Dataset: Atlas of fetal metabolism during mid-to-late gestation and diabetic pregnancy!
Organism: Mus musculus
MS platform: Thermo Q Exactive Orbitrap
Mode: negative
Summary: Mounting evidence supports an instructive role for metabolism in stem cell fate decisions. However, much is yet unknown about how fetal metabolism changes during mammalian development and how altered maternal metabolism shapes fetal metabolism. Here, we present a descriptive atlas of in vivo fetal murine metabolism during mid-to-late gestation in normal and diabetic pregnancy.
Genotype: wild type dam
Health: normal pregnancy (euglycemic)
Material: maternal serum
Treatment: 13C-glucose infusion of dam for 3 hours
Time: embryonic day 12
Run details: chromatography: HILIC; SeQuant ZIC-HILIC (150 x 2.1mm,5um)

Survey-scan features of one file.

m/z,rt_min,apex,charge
193.0339,6.37,5.1e4,-
175.0596,6.37,3.9e4,-
224.0550,6.37,3.3e4,-
342.1173,6.37,3.3e4,-
184.9517,6.37,3.2e4,-
384.1790,6.37,2.7e4,-
304.0325,6.37,2.3e4,-
182.9759,6.37,2.2e4,-
313.0014,6.37,1.8e4,-
94.9758,6.37,1.7e4,-
420.0245,6.37,1.6e4,-
228.0863,6.37,1.4e4,-
146.0442,6.42,3.8e5,1
341.1198,6.42,8.6e4,-
184.9665,6.42,6.2e4,-
340.9845,6.42,5.7e4,-
103.0020,6.42,5.6e4,-
308.9937,6.42,4.3e4,-
188.9377,6.42,3.9e4,-
230.0154,6.42,3.6e4,-
262.1218,6.42,3.6e4,-
405.1508,6.42,3.4e4,-
255.0431,6.42,2.9e4,-
328.1244,6.42,2.8e4,-
140.9764,6.42,2.7e4,-
167.0521,6.42,2.4e4,-
194.9386,6.42,2.2e4,-
192.0864,6.42,2.1e4,-
160.9477,6.42,1.7e4,-
133.0126,6.42,1.7e4,-
328.9236,6.42,1.6e4,-
654.1516,6.42,1.3e4,-
189.0013,6.48,3.5e5,-
163.0232,6.48,2.2e5,1
228.9941,6.48,1.1e5,-
251.0022,6.48,7.9e4,-
334.9903,6.48,6.2e4,-
361.0622,6.48,5.1e4,-
400.0889,6.48,4.5e4,-
94.9913,6.48,3.2e4,-
94.9687,6.48,2.9e4,-
95.0038,6.48,2.6e4,-
138.9398,6.48,1.9e4,-
102.0544,6.53,1.9e5,-
378.1071,6.53,1.4e5,-
182.9711,6.53,8.4e4,-
333.0672,6.53,7.0e4,-
331.0517,6.53,6.9e4,-
335.0265,6.53,4.9e4,-
334.9798,6.53,4.3e4,-
309.0056,6.53,4.2e4,-
335.1110,6.53,4.1e4,-
335.0692,6.53,4.1e4,-
335.2119,6.53,3.9e4,-
173.0806,6.53,3.6e4,-
289.9941,6.53,3.3e4,-
286.9785,6.53,2.2e4,-
207.0496,6.53,2.2e4,-
122.0312,6.53,1.4e4,-
303.0568,6.59,4.4e5,1
357.0296,6.59,3.7e5,-
197.0206,6.59,2.5e5,-
245.0420,6.59,2.2e5,-
359.0464,6.59,8.2e4,-
246.9595,6.59,6.2e4,-
413.0699,6.59,5.1e4,-
318.0003,6.59,4.2e4,-
365.0476,6.59,3.7e4,-
316.9794,6.59,3.3e4,-
443.9617,6.59,1.6e4,-
224.9782,6.64,4.9e5,-
149.0438,6.64,3.4e5,1
205.0362,6.64,3.1e5,2
166.9953,6.64,2.8e5,-
140.9175,6.64,2.4e5,-
142.9155,6.64,2.3e5,-
226.9753,6.64,1.7e5,-
214.9545,6.64,1.6e5,-
216.9525,6.64,1.5e5,-
270.9260,6.64,1.4e5,-
268.9280,6.64,1.3e5,-
216.7792,6.64,9.4e4,-
214.7816,6.64,9.3e4,-
332.8578,6.64,9.1e4,-
444.9580,6.64,8.3e4,-
330.8598,6.64,8.3e4,-
135.0110,6.64,7.2e4,-
255.8802,6.64,6.4e4,-
272.0531,6.64,5.2e4,-
210.9998,6.64,5.1e4,-
212.7844,6.64,5.0e4,-
218.7768,6.64,4.5e4,-
256.8776,6.64,4.3e4,-
347.0828,6.64,3.5e4,-
184.8943,6.64,2.7e4,-
168.0168,6.69,4.4e5,-
279.0028,6.69,3.7e5,-
411.0807,6.69,3.6e5,-
96.9759,6.69,1.4e5,-
305.0435,6.69,1.2e5,-
124.0134,6.69,1.1e5,-
174.9049,6.69,7.3e4,-
253.8825,6.69,7.3e4,-
176.9031,6.69,7.1e4,-
166.0118,6.69,5.7e4,-
359.1556,6.69,4.0e4,-
249.9408,6.69,3.8e4,-
239.1136,6.75,5.1e5,1
202.9962,6.75,3.9e5,-
262.9945,6.75,3.2e5,-
260.9965,6.75,2.7e5,-
167.0440,6.75,2.7e5,-
166.9631,6.75,2.6e5,-
166.9977,6.75,2.5e5,-
167.0779,6.75,2.0e5,-
181.0703,6.75,1.6e5,-
204.9934,6.75,1.5e5,-
130.9556,6.75,1.3e5,-
239.0022,6.75,1.3e5,-
374.8667,6.75,1.2e5,-
96.9644,6.75,1.2e5,-
376.8644,6.75,1.1e5,-
269.0141,6.75,9.9e4,-
267.0167,6.75,9.6e4,-
297.0720,6.75,8.4e4,-
282.1180,6.75,8.3e4,-
134.8929,6.75,6.5e4,-
242.1021,6.75,4.4e4,-
96.9815,6.75,3.9e4,-
74.9603,6.75,3.0e4,-
267.9909,6.75,2.9e4,-
138.8737,6.80,5.5e5,-
136.8758,6.80,4.9e5,-
312.9069,6.80,4.8e5,1
286.9107,6.80,4.5e5,-
110.9741,6.80,3.7e5,-
209.9326,6.80,3.3e5,-
182.8234,6.80,2.9e5,-
360.0283,6.80,2.1e5,1
288.9077,6.80,2.1e5,-
366.0482,6.80,2.1e5,-
368.0462,6.80,2.1e5,-
290.0054,6.80,2.0e5,-
292.0035,6.80,2.0e5,-
180.8255,6.80,1.9e5,-
189.0866,6.80,1.8e5,-
225.0641,6.80,1.7e5,-
329.9209,6.80,1.6e5,-
80.9636,6.80,1.5e5,-
348.0855,6.80,1.5e5,-
686.1124,6.80,1.5e5,1
184.8214,6.80,1.4e5,-
167.0279,6.80,1.3e5,-
232.9232,6.80,1.2e5,-
311.9106,6.80,1.2e5,-
336.0378,6.80,1.1e5,-
211.9298,6.80,1.1e5,-
220.0566,6.80,1.0e5,-
338.0358,6.80,1.0e5,-
330.0178,6.80,9.6e4,-
332.0157,6.80,9.3e4,-
258.9197,6.80,9.2e4,-
98.9541,6.80,8.6e4,-
194.8346,6.80,6.0e4,-
187.0903,6.80,5.9e4,-
132.9526,6.80,5.7e4,-
347.9636,6.80,5.3e4,-
250.0919,6.85,5.9e5,-
282.1092,6.85,5.8e5,-
256.1122,6.85,5.7e5,-
247.0923,6.85,5.6e5,1
223.0669,6.85,4.9e5,-
283.1125,6.85,4.4e5,1
650.1358,6.85,4.2e5,1
253.1021,6.85,3.0e5,-
292.0889,6.85,2.8e5,-
251.0952,6.85,2.8e5,-
285.1192,6.85,2.2e5,-
252.9401,6.85,2.0e5,-
252.0987,6.85,2.0e5,-
160.0598,6.85,1.9e5,-
259.1222,6.85,1.7e5,-
140.8708,6.85,1.6e5,-
306.0115,6.85,1.5e5,-
162.0665,6.85,1.5e5,-
198.9527,6.85,1.5e5,-
304.0152,6.85,1.4e5,-
322.0991,6.85,1.4e5,-
157.0881,6.85,1.4e5,-
132.9446,6.85,1.3e5,-
289.0786,6.85,1.3e5,-
285.0440,6.85,1.3e5,-
273.1001,6.85,1.2e5,-
282.0322,6.85,1.2e5,-
316.0788,6.85,1.1e5,-
255.1089,6.85,1.1e5,-
108.9003,6.85,1.1e5,-
361.0053,6.85,1.0e5,-
174.8274,6.85,1.0e5,-
287.0724,6.85,1.0e5,-
